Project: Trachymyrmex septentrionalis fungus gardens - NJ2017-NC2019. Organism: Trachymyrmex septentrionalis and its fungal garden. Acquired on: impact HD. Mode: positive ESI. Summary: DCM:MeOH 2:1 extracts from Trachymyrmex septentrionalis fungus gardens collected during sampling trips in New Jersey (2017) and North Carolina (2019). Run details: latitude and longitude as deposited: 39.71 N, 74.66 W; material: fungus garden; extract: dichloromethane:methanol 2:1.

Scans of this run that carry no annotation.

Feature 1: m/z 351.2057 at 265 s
strong (>30%): 207.082
medium (5-30%): 163.088 205.101 208.085 222.106 263.110 351.205
weak (<5%): 81.039 95.058 109.075 111.053 135.054 137.073 138.040 145.078 151.051 177.109 191.086 204.093 219.120 221.101 275.185 277.134 291.145 333.164 333.194 349.161 349.190

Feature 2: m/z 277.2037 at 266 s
strong (>30%): 79.023 81.039 91.025 93.041 95.056 105.042 107.058 119.061 131.062 133.077
medium (5-30%): 95.021 109.075 117.044 121.075 135.093 137.072 143.063 145.079 147.095 148.096 149.111 157.079 159.096 161.113 163.090 173.112 275.185 277.206

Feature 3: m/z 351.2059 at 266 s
strong (>30%): 207.082
medium (5-30%): 81.039 121.076 147.095 161.112 163.087 208.084 222.108 263.111 275.184 349.189 351.204
weak (<5%): 79.023 95.021 105.041 109.073 121.041 131.063 133.078 140.085 191.086 197.113 205.101 213.108 221.096 241.058 285.168 291.144

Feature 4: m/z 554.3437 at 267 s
strong (>30%): 184.054
medium (5-30%): 104.079 185.057 312.111 424.204 520.339
weak (<5%): 86.066 105.082 124.974 222.073 238.070 239.078 256.081 258.097 299.102 313.115 326.127 331.093 340.143 354.159 406.193 425.207 499.241 521.340 536.333 554.343

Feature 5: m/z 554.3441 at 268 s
strong (>30%): 184.054
medium (5-30%): 104.079 312.109 424.204 520.337
weak (<5%): 86.066 105.083 124.975 185.057 186.060 222.072 256.080 258.096 282.099 299.101 331.093 340.144 354.158 406.194 425.207 426.206 499.245 521.337 536.331 537.338 554.344

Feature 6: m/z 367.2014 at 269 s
strong (>30%): 207.082
medium (5-30%): 81.038 107.057 109.074 119.059 133.078 135.055 143.061 147.094 151.052 163.052 169.078 170.094 171.099 175.127 205.102 208.085 221.096 224.110 227.127 238.134 279.107 333.193 365.191 365.226
weak (<5%): 94.039 225.112 242.125

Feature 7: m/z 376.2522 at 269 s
strong (>30%): 292.189 376.252
medium (5-30%): 209.112 218.112 275.161 293.175 302.178
weak (<5%): 67.020 93.040 95.057 105.041 109.037 120.054 126.029 135.033 135.092 163.090 204.120 210.114 219.098 303.173 315.187 343.206 358.237

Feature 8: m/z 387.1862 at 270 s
strong (>30%): 174.995 331.121
medium (5-30%): 119.024 175.999 193.008 227.030 231.062 275.056 332.124
weak (<5%): 83.018 98.955 101.031 147.094 177.001 181.006 243.063 276.060 387.186

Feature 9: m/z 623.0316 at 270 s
strong (>30%): 477.985 540.004 623.032
medium (5-30%): 331.943 351.952 393.964 413.972 415.967 455.983 457.980 475.991 541.007 558.016
weak (<5%): 269.924 289.930 373.959 395.962

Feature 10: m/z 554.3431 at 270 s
strong (>30%): 184.054
medium (5-30%): 104.079 185.059 424.203 425.208 520.332 554.339
weak (<5%): 86.066 109.077 121.077 124.975 139.087 149.074 149.113 157.079 161.113 175.093 351.180 406.196 480.369 499.239 511.330 521.345 536.335 551.283 551.347 552.271 552.351

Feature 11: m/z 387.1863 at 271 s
strong (>30%): 174.995 331.121
medium (5-30%): 175.999 193.007 227.031 231.063 275.055 332.123
weak (<5%): 83.018 101.032 119.023 135.091 147.095 181.007 184.055 199.018 249.071 276.059 387.191

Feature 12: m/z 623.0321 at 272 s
strong (>30%): 477.985 540.003 558.015 623.032
medium (5-30%): 289.932 331.945 351.953 393.964 413.970 415.967 455.983 457.981 475.990 541.006
weak (<5%): 353.948 478.984

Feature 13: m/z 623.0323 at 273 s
strong (>30%): 477.985 540.004 623.032
medium (5-30%): 289.931 331.945 351.952 393.964 413.971 415.966 455.984 475.990 541.007 558.014
weak (<5%): 287.935 353.946 395.959 457.978 478.986

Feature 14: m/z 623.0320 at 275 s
strong (>30%): 477.986 540.004 623.032
medium (5-30%): 289.932 331.945 351.951 393.964 413.970 415.968 455.984 457.976 475.990 541.008 558.016
weak (<5%): 269.924 290.916 311.937 335.209 353.948 373.958 395.960

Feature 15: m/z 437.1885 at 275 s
strong (>30%): 437.188
medium (5-30%): 146.037 184.053
weak (<5%): 81.038 95.058 105.043 107.058 109.073 119.061 121.077 133.077 145.077 147.094 149.109 151.090 157.079 161.075 173.112 185.115 189.072 215.164 235.126 251.076 303.111 351.176 352.169 369.190 435.235

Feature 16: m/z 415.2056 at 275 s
strong (>30%): 119.060
medium (5-30%): 107.058 120.063 135.056 184.054
weak (<5%): 91.023 95.058 105.042 108.062 109.074 111.015 121.076 129.032 131.062 133.041 133.078 135.093 136.061 143.063 157.080 159.095 171.095 173.076 175.091 175.128 187.128 395.315 413.258

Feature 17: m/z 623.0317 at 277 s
strong (>30%): 477.986 540.004 623.032
medium (5-30%): 331.944 335.211 351.951 393.963 413.972 415.967 455.983 457.978 475.990 541.007 558.015
weak (<5%): 289.930 353.946 373.957 395.958 559.015

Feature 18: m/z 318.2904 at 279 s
strong (>30%): 264.255 270.266 282.267 300.278
medium (5-30%): 60.011 81.039 83.055 93.040 95.056 97.072 107.058 109.074 121.075 252.255 254.270 256.250 265.242 271.270 283.271 301.281 318.290
weak (<5%): 67.021 82.035 96.052 135.094 238.239 240.253 253.259

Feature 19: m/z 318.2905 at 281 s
strong (>30%): 264.254 270.265 282.267 300.279
medium (5-30%): 60.010 81.039 83.054 95.056 107.059 109.073 119.058 133.077 135.095 147.094 238.238 252.256 253.259 254.270 256.249 265.241 283.271 318.291
weak (<5%): 82.033 93.041 97.072 121.078 123.093 301.281

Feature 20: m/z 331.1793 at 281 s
strong (>30%): 133.077 331.178
medium (5-30%): 79.023 81.038 83.056 91.024 93.041 95.057 105.042 107.059 109.075 119.059 123.092 135.092 137.073 139.087 147.093 149.110 151.089 157.076 159.094 161.111 187.095 199.133 269.174 285.059 313.058 329.091

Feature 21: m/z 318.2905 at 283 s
strong (>30%): 264.255 270.267 282.266 300.277
medium (5-30%): 60.012 81.040 83.055 93.041 95.056 107.057 109.074 121.074 145.078 252.253 254.272 256.246 261.172 265.254 283.273 301.282 318.289
weak (<5%): 69.036 96.052 133.079 135.092 149.038 240.252 253.264

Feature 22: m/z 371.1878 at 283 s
strong (>30%): 335.208
medium (5-30%): 95.055 119.022 149.072 173.074 184.053 209.097 221.101 294.233 333.191 336.216 337.221 369.188
weak (<5%): 67.021 107.056 111.053 116.079 133.077 137.070 157.079 159.095 165.106 177.105 201.143 222.097 317.198 371.184

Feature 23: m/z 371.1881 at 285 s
strong (>30%): 335.210
medium (5-30%): 81.038 95.058 126.103 147.095 184.054 195.078 221.098 222.131 276.222 294.232 336.214 369.193 371.187
weak (<5%): 83.055 116.081 119.059 139.088 159.095 173.081 229.058 243.078 369.241

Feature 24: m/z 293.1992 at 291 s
strong (>30%): 293.199
medium (5-30%): 95.057 151.091
weak (<5%): 79.023 81.039 91.024 93.041 95.020 105.041 107.022 107.057 108.029 109.073 119.059 121.038 133.078 135.056 143.064 145.079 149.072 152.092 163.090 164.101 165.107 171.096 177.106 237.132 275.189

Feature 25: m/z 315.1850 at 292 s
strong (>30%): 187.093
medium (5-30%): 131.062 145.042 147.057 157.043 171.059 188.097 199.094 209.115 213.111 227.127 315.186
weak (<5%): 107.057 117.044 129.046 143.063 147.094 159.095 167.065 171.096 172.065 173.076 181.082 200.097 214.113 226.118 251.166 269.176

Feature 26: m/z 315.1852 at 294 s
strong (>30%): 187.093
medium (5-30%): 131.061 145.042 147.058 171.060 188.096 199.094 209.115 213.110 227.127 315.184
weak (<5%): 117.044 129.044 143.062 155.062 157.043 159.096 171.096 172.065 173.077 197.114 200.095 210.120 211.094 214.115 251.164 268.286 269.177

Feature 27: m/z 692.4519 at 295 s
strong (>30%): 184.054
medium (5-30%): 185.058 347.211 349.226 365.222 674.439
weak (<5%): 86.067 109.074 124.975 221.098 236.122 333.192 348.216 350.227 351.240 366.224 367.205 369.253 370.254 379.235 379.273 381.253 675.446 676.444 689.284 689.362 689.408 692.457

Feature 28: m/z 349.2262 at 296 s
strong (>30%): 347.209 349.228
medium (5-30%): 81.038 83.056 95.054 121.074 125.070 131.060 135.056 139.048 145.079 147.097 149.040 161.110 184.053 257.094
weak (<5%): 91.023 107.058 119.059 123.057 141.065 151.054 163.056 163.128 181.066 187.130 223.112 251.223

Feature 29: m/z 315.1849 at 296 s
strong (>30%): 187.093
medium (5-30%): 109.074 131.060 145.042 147.059 147.094 157.042 171.062 188.097 199.094 209.114 213.111 227.127 315.186
weak (<5%): 91.025 117.044 119.061 129.046 133.076 143.062 149.074 169.078 171.097 185.115 189.105 226.121 269.178 271.194

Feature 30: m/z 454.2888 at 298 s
strong (>30%): 313.264
medium (5-30%): 107.058 109.074 123.091 133.078 135.092 146.036 147.095 159.058 159.093 169.080 184.053 185.115 282.267 314.267
weak (<5%): 85.072 95.057 121.075 135.056 137.072 137.108 145.079 154.989 161.112 173.111 175.126 187.129 199.093
